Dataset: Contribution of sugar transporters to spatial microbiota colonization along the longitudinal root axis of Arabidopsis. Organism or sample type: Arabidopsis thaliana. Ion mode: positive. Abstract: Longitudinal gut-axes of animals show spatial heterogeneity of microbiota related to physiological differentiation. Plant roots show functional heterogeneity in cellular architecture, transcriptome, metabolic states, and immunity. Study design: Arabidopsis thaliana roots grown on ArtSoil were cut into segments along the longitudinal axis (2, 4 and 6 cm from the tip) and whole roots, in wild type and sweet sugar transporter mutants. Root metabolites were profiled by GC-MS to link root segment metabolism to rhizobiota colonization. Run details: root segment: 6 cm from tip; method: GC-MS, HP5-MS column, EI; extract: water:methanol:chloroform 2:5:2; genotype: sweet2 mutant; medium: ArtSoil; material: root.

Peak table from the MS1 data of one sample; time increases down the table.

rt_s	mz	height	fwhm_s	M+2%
741	86.0	1.7e3	3	-
742	110.0	1.6e3	3	-
742	377.2	5.1e3	2	-
742	397.2	6.6e3	2	16
743	129.0	3.7e3	3	-
743	117.0	8.3e3	2	-
743	257.2	8.7e3	2	10
743	145.0	1.9e3	2	-
744	132.0	3.7e3	3	-
745	210.9	1.7e3	3	-
747	214.1	4.1e3	2	-
748	189.0	2.1e3	2	-
748	403.1	1.8e3	2	28
748	222.0	1.7e3	2	-
748	591.2	1.6e3	2	-
748	221.1	5.8e3	2	-
748	281.0	2.5e3	4	-
748	326.1	9.2e3	2	18
748	341.0	2.5e3	2	23
748	415.1	1.8e3	2	-
748	414.1	2.5e3	1	-
749	271.1	3.1e3	2	15
750	355.1	4.4e3	2	-
750	356.0	1.9e3	2	-
750	245.1	7.6e3	2	18
750	231.1	2.8e3	2	-
753	217.1	4.0e3	3	-
753	204.0	2.4e3	3	-
754	307.1	1.8e3	2	-
758	103.1	1.0e4	2	-
758	307.1	6.8e3	2	20
758	275.1	2.7e3	2	-
758	205.0	2.4e3	2	-
758	217.1	1.5e4	2	-
758	277.1	1.8e3	2	24
759	245.1	4.0e3	3	-
760	114.0	4.2e3	2	-
760	129.0	3.0e3	4	-
760	191.0	2.3e3	7	-
760	100.0	1.1e4	2	-
760	74.0	1.0e4	2	-
760	202.0	9.9e3	2	-
760	159.1	7.7e3	2	-
760	189.1	6.7e3	2	-
760	213.1	5.7e3	2	-
760	190.0	5.2e3	2	-
760	215.1	5.2e3	2	-
760	333.1	5.0e3	2	-
760	72.0	4.2e3	2	-
760	118.0	3.6e3	2	-
760	219.0	3.6e3	3	-
760	259.1	2.9e3	2	-
760	203.0	2.8e3	2	-
760	101.0	2.6e3	2	-
760	144.0	2.4e3	2	-
760	102.0	2.3e3	2	-
760	214.1	2.3e3	2	-
760	84.0	2.0e3	3	-
760	169.0	1.9e3	2	-
760	218.1	1.3e4	2	-
760	133.0	9.0e3	3	-
760	258.1	7.7e3	2	-
760	115.0	5.7e3	2	-
760	130.0	5.4e3	3	-
760	243.0	4.1e3	2	-
760	204.0	3.8e3	3	-
760	348.1	3.6e3	2	24
760	216.1	3.3e3	2	-
760	305.1	3.2e3	2	-
760	172.0	2.7e3	2	-
760	335.1	2.2e3	2	-
760	221.0	2.0e3	5	-
760	160.0	1.9e3	3	-
760	220.0	1.9e3	1	-
760	244.0	1.9e3	2	-
760	98.0	1.8e3	2	-
760	316.0	1.7e3	2	-
761	128.0	3.1e3	2	-
761	246.1	2.8e3	2	-
761	174.0	1.7e3	2	-
761	271.0	5.5e3	1	17
761	408.2	2.1e3	2	-
761	336.1	2.0e3	2	-
761	307.1	5.2e3	2	19
761	451.1	3.2e3	1	27
765	174.1	3.0e3	2	-
767	231.0	1.8e3	2	-
767	197.1	5.0e3	2	-
768	212.1	3.1e3	2	-
768	155.0	2.9e3	2	-
769	277.1	2.7e3	2	-
769	307.1	1.3e4	2	16
769	189.1	4.7e3	2	-
769	160.0	2.1e3	2	-
769	233.1	1.8e3	2	-
770	205.1	3.7e3	2	-
770	191.0	2.7e3	3	-
770	303.1	2.3e3	2	28
770	169.0	2.2e3	2	-
770	187.0	2.3e3	2	-
